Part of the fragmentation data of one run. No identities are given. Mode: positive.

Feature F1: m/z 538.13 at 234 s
97.0283 21
123.0550 17
136.0612 17
167.0548 12
299.0603 41
300.0610 17
301.0585 11
359.1298 56
410.8405 11
428.8513 100
429.8503 23
446.8617 77
447.8603 14
464.8739 18

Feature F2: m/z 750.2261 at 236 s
425.1105 13
426.1173 15
506.1387 14
507.1438 16
587.1630 8
587.6640 7
588.1686 13
651.1044 7
668.1859 7
669.1942 8
669.6967 7
688.1716 10
688.6721 7
750.2225 100

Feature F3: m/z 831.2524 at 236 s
425.1098 10
426.1184 9
506.1366 15
507.1429 13
587.1644 14
588.1707 14
668.1946 11
668.6934 9
669.1960 16
749.2159 14
750.2274 12
769.1995 18
769.7022 11
831.2501 100

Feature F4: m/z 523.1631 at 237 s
90.9771 7
97.0285 23
123.0552 8
136.0613 16
282.9044 16
300.9157 8
335.0912 30
350.8884 8
379.0515 7
400.8494 25
428.8506 41
446.8635 30
452.8281 22
523.1605 100

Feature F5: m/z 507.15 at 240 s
334.1951 15
368.8848 14
416.8385 15
428.8516 100
429.8539 21
430.8494 29
438.8452 35
446.8624 74
447.8589 19
448.8606 25
456.8578 55
466.8437 77
467.8436 16
484.8530 44

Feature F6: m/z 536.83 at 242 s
91.0576 10
107.9669 15
167.0549 36
299.0603 100
300.0614 29
301.0587 14
359.0272 11
415.0337 18
428.8517 38
446.8624 34
464.8738 9
467.8018 15
485.8085 17
495.7963 23

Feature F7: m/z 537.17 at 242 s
167.0548 14
239.0937 6
282.9028 7
299.0605 53
300.0608 14
359.0273 8
410.8422 11
415.0357 10
428.8512 100
446.8625 78
464.8728 17
467.8017 7
485.8083 9
495.7961 12

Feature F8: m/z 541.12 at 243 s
410.8380 11
428.8501 79
429.8541 51
430.8495 71
432.8451 9
446.8609 72
447.8629 38
448.8579 66
450.8615 9
452.8223 13
466.8201 26
467.8190 9
476.8078 9
541.1198 100

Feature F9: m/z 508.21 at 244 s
288.9209 35
334.1957 32
428.8563 32
429.8528 35
430.8454 37
438.8474 46
446.8578 19
447.8616 23
448.8526 26
456.8584 60
466.8435 100
468.8415 19
484.8535 59
508.2114 83

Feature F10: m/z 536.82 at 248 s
91.0577 13
167.0549 37
299.0601 100
300.0603 40
301.0581 13
344.9762 13
415.0341 15
416.0351 12
428.8517 46
446.8615 38
464.8724 13
467.8026 18
485.8123 28
495.7974 27

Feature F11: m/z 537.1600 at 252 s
107.9674 8
167.0549 16
282.9051 8
299.0603 52
300.0622 13
410.8440 8
428.8521 100
446.8622 83
451.8687 6
464.8729 24
467.8053 8
468.8093 6
485.8093 11
495.7968 12

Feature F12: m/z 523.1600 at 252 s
90.9768 28
282.9028 32
335.0930 14
350.8901 14
392.8574 11
400.8518 52
428.8510 35
438.8388 12
440.8304 13
446.8611 25
452.8280 27
454.8267 24
482.8135 12
523.1614 100

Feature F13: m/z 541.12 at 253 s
412.8358 9
428.8513 100
429.8519 56
430.8476 68
440.8305 7
446.8629 74
447.8642 43
448.8574 59
450.8566 9
452.8199 20
466.8165 20
466.8755 7
468.8098 7
541.1181 74

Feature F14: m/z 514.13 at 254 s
107.9667 26
232.9269 33
250.9380 31
362.8853 47
380.8941 28
398.8330 46
416.8450 71
426.8269 33
428.8475 100
444.8406 50
446.8597 62
450.8351 80
468.8406 29
492.8243 49

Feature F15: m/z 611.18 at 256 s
91.0578 25
92.0463 15
239.0936 33
285.0088 8
299.0607 32
355.0680 100
356.0691 31
357.0684 14
373.0784 13
435.2218 8
475.7730 9
536.7880 13
545.7805 10
566.7828 16

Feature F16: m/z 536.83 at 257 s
107.9668 13
167.0546 39
239.0932 7
299.0608 100
300.0609 24
301.0586 11
359.0273 15
415.0342 19
428.8514 38
446.8610 36
467.8015 16
477.7874 10
485.8109 20
495.7941 27

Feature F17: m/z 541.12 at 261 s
411.8416 11
428.8511 100
429.8515 62
430.8487 74
432.8441 10
446.8645 75
447.8631 47
448.8586 69
449.8627 16
450.8031 10
452.8254 12
466.8166 14
476.8123 24
541.1193 94

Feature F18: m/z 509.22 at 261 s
107.9668 42
288.9200 41
334.1956 100
428.8461 39
430.8542 40
438.8498 42
456.8610 69
458.8552 21
466.8434 97
468.8373 21
484.8529 76
490.2035 29
492.8271 23
509.2148 81

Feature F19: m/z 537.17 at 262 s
107.9665 9
167.0544 15
282.9029 9
299.0600 47
300.0603 11
301.0587 6
410.8409 10
415.0326 6
428.8510 100
446.8619 83
464.8735 17
467.8021 8
485.8115 9
495.7948 13

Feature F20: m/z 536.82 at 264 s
91.0576 16
107.9666 13
167.0548 33
299.0604 100
300.0613 26
301.0577 15
359.0271 16
415.0344 19
428.8532 45
446.8627 40
467.8014 13
477.7887 14
485.8132 24
495.7978 27

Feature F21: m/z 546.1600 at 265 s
92.0399 8
157.0829 32
413.2635 11
428.8518 100
437.3736 8
446.8617 30
454.8257 34
462.3124 7
476.8079 37
477.8056 9
478.8016 8
484.1571 11
494.8133 32
546.1616 8

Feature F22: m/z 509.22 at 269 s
107.9668 23
288.9207 28
317.1695 20
334.1958 100
335.2005 22
376.2065 16
428.8407 20
430.8488 19
438.8488 22
456.8607 40
466.8429 48
484.8544 21
490.2010 14
509.2153 87

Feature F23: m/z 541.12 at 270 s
362.8860 9
410.8413 9
428.8527 100
429.8511 51
430.8491 68
432.8463 7
446.8624 83
447.8628 34
448.8621 45
452.8239 8
465.8700 7
466.8177 25
478.8044 10
541.1191 70

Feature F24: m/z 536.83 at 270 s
167.0549 44
239.0941 8
299.0607 100
300.0611 38
301.0553 12
344.9750 12
415.0368 22
416.0363 16
428.8520 59
446.8641 33
467.8014 20
477.7866 8
485.8102 25
495.7955 30

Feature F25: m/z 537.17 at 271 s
107.9669 10
167.0547 16
282.9035 11
299.0605 56
300.0623 14
300.9141 7
410.8398 11
415.0356 9
428.8517 96
446.8618 100
464.8718 21
467.8024 9
485.8134 13
495.7958 13

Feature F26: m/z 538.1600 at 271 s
107.9671 10
167.0548 9
299.0598 29
300.0592 9
368.8849 9
410.8395 12
428.8515 100
429.8521 20
446.8625 86
447.8633 18
451.8659 9
452.8263 10
464.8712 17
495.8001 10

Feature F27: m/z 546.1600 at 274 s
157.0834 36
413.2640 10
416.8407 11
428.8518 100
446.8628 26
454.8283 34
455.8177 10
458.7987 9
472.8346 12
476.8071 38
478.8029 23
484.1619 23
494.8169 32
546.1602 22

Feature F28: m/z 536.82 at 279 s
91.0574 14
107.9666 13
167.0547 49
299.0604 100
300.0598 28
301.0572 14
344.9760 7
415.0346 26
428.8527 52
446.8636 39
467.8021 24
485.8102 26
495.7942 24
513.8071 11

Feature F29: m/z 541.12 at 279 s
428.8511 100
429.8515 53
430.8494 78
446.8610 92
447.8597 44
448.8585 75
450.8591 10
452.8234 24
453.8157 11
458.8044 9
466.8178 25
468.8203 9
476.8091 11
541.1190 94

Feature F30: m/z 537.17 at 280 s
107.9668 12
167.0549 18
282.9030 8
299.0605 48
300.0603 16
301.0572 9
410.8408 8
415.0340 11
428.8513 100
446.8620 92
464.8720 23
467.8030 9
485.8125 12
495.7956 13

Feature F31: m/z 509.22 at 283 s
107.9666 38
288.9192 37
334.1954 100
368.8842 22
428.8445 23
430.8498 23
438.8517 34
446.8557 22
456.8610 45
466.8439 79
484.8524 52
490.2019 22
492.8311 22
509.2143 67

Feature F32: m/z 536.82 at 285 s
91.0576 11
107.9669 14
167.0546 33
299.0602 100
300.0608 20
344.9742 10
415.0345 18
416.0351 11
428.8518 45
446.8624 30
467.8035 15
485.8103 22
495.7993 23
496.7995 11

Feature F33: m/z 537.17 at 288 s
107.9668 8
167.0550 22
282.9034 9
299.0604 47
300.0617 17
410.8417 10
415.0353 8
428.8511 100
446.8624 93
451.8695 10
464.8728 25
467.8012 11
485.8108 11
495.7962 17

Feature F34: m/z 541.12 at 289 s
107.9667 9
410.8392 10
428.8518 100
429.8530 54
430.8449 61
431.8439 21
446.8626 63
447.8642 36
448.8587 66
452.8259 23
466.8193 23
476.8121 9
487.8026 9
541.1178 83

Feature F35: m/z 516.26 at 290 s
107.9670 40
232.9268 27
335.1150 41
353.1259 75
362.8842 31
380.8952 25
428.8462 100
429.8432 31
430.8433 29
446.8584 56
450.8353 40
452.8268 36
492.8286 29
494.8145 38

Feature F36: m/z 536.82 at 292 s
107.9669 12
167.0548 36
299.0605 100
300.0611 20
301.0577 12
359.0275 14
410.8404 14
415.0342 13
428.8520 41
446.8634 36
467.7989 20
485.8129 23
495.7977 24
496.8033 7

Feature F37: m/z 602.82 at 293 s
52.0137 5
107.9666 6
145.1321 7
163.0928 6
220.0808 10
238.0933 100
428.8527 55
446.8640 14
471.8142 9
491.4855 7
516.7999 7
528.7911 8
545.6555 8

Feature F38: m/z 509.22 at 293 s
107.9668 47
220.9335 28
288.9225 42
334.1953 91
428.8436 39
430.8536 40
438.8460 48
448.8525 29
456.8604 70
466.8428 100
468.8404 34
484.8543 60
492.8323 29
509.2128 65

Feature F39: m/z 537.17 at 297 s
167.0547 13
282.9048 9
299.0602 42
300.0598 13
301.0594 8
368.8847 7
410.8405 12
415.0366 9
428.8513 100
446.8618 85
464.8730 20
467.8013 11
485.8162 11
495.7999 11

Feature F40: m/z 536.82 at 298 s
167.0549 28
223.0628 11
239.0932 11
299.0605 100
300.0608 25
301.0578 11
359.0270 15
415.0375 19
428.8529 36
446.8616 31
467.8009 16
477.7942 12
485.8143 20
495.7964 20

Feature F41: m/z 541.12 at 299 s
107.9670 11
428.8508 100
429.8516 61
430.8487 64
431.8457 10
432.8468 11
446.8614 88
447.8615 39
448.8591 66
450.8513 9
452.8238 25
466.8188 29
476.8133 10
541.1190 90

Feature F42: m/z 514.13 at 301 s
107.9668 34
232.9278 39
282.9054 37
362.8864 36
380.8938 32
398.8315 35
416.8445 71
428.8448 100
432.8259 34
444.8397 52
446.8602 58
450.8365 64
468.8421 32
492.8257 35

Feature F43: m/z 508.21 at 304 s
288.9213 28
334.1961 38
428.8494 43
429.8524 32
430.8513 38
438.8506 43
447.8669 28
448.8581 32
456.8610 57
458.8549 17
466.8420 90
467.8469 18
484.8541 66
508.2118 100

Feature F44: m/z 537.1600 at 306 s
107.9669 7
167.0547 13
282.9035 9
299.0605 46
300.0603 11
368.8854 9
410.8412 12
415.0337 8
428.8514 100
446.8623 79
464.8732 20
467.7995 13
485.8110 9
495.7966 15

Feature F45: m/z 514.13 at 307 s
107.9673 29
250.9386 32
362.8845 42
380.8961 33
398.8349 35
416.8437 69
426.8268 43
428.8430 100
432.8292 32
444.8398 37
446.8549 74
450.8348 62
468.8432 31
492.8277 36

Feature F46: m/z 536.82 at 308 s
91.0575 12
167.0547 40
239.0937 13
299.0604 100
300.0602 30
344.9749 13
415.0344 19
428.8534 42
446.8630 41
467.8008 23
468.8071 14
476.7956 12
485.8120 28
495.7930 28

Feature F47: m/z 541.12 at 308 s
107.9666 9
428.8514 100
429.8525 48
430.8511 51
432.8459 9
446.8605 63
447.8650 40
448.8587 50
449.8620 8
452.8239 9
466.8173 16
468.8204 16
496.8167 7
541.1191 83

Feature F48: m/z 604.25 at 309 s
58.9500 5
61.0697 5
90.9769 7
92.0394 14
165.9550 6
220.0820 11
238.0926 100
240.1089 24
350.8905 10
356.7790 6
428.8524 31
446.8654 9
452.4202 6
528.7869 6

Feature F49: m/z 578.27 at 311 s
212.1131 100
288.9202 39
374.1667 12
458.8005 12
486.7980 32
487.7928 11
495.7943 24
508.8047 11
509.7845 11
514.7909 31
515.7878 11
536.7801 37
537.7806 24
578.2663 24

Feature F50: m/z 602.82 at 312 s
107.9670 10
220.0820 9
232.9266 8
238.0925 100
345.2882 8
369.7455 7
428.1033 6
428.8535 39
429.8513 10
452.8262 7
491.7842 6
510.7810 7
521.7737 10
536.7784 10

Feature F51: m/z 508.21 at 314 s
220.9338 23
288.9204 35
334.1952 25
416.8388 24
428.8514 37
429.8525 28
430.8517 39
438.8446 24
456.8614 54
466.8424 100
467.8440 17
468.8409 18
484.8542 55
508.2131 85

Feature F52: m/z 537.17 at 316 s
107.9668 10
167.0544 20
282.9033 10
299.0607 46
300.0607 13
410.8397 16
415.0346 7
428.8513 100
446.8623 97
451.8661 7
464.8741 18
467.8015 11
485.8098 10
495.7954 13

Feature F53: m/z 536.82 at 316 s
107.9668 16
167.0551 39
239.0938 20
299.0602 100
300.0616 28
301.0576 15
344.9747 14
359.0280 15
415.0350 19
428.8524 56
446.8630 41
467.7992 18
485.8064 26
495.7953 28

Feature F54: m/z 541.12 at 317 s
107.9669 7
428.8514 100
429.8513 46
430.8484 69
431.8509 9
432.8483 20
446.8621 68
447.8616 38
448.8591 63
449.8617 7
452.8250 21
466.8190 25
476.8188 7
541.1195 87

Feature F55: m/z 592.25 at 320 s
91.0577 5
107.9674 4
196.0829 11
220.0828 4
238.0926 51
239.0963 14
240.1083 100
241.1113 5
285.0096 4
299.0605 3
355.0694 12
360.8994 4
490.8062 4
527.7679 3

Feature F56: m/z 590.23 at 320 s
69.9182 2
92.0462 6
107.9667 4
162.8210 2
220.0820 9
220.9314 2
238.0693 4
238.0925 100
239.0963 9
240.1079 28
250.9370 4
350.8913 10
362.8874 4
367.0269 2

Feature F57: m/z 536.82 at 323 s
107.9668 11
167.0545 31
239.0939 12
299.0607 100
300.0615 29
344.9743 14
359.0277 11
415.0345 17
428.8517 45
446.8609 41
467.8017 17
485.8133 27
495.7972 35
513.8019 6

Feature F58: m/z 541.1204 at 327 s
107.9666 16
410.8396 11
428.8522 100
429.8519 56
430.8466 68
446.8073 8
446.8625 62
447.8630 37
448.8588 50
452.8216 10
464.8734 7
466.8192 27
476.8102 10
541.1184 83

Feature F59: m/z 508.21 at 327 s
90.9768 20
288.9189 32
334.1949 21
416.8391 38
428.8526 44
429.8535 38
430.8499 39
438.8489 45
446.8632 31
448.8520 29
456.8601 77
466.8417 100
484.8524 61
508.2127 55

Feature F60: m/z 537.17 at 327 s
107.9667 10
167.0544 18
282.9030 8
299.0603 56
300.0616 14
410.8398 15
415.0350 10
428.8514 100
446.8620 89
451.8633 9
464.8732 20
467.7976 11
485.8082 14
495.7956 14

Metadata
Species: Nostoc punctiforme
Instrument: Q Exactive
Preparation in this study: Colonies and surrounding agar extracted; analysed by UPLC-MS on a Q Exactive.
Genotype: wild type
Extract: colony and surrounding agar
Strain: ATCC 29133 (PCC 73102)
Dataset: Nostoc punctiforme ATCC 29133
Repository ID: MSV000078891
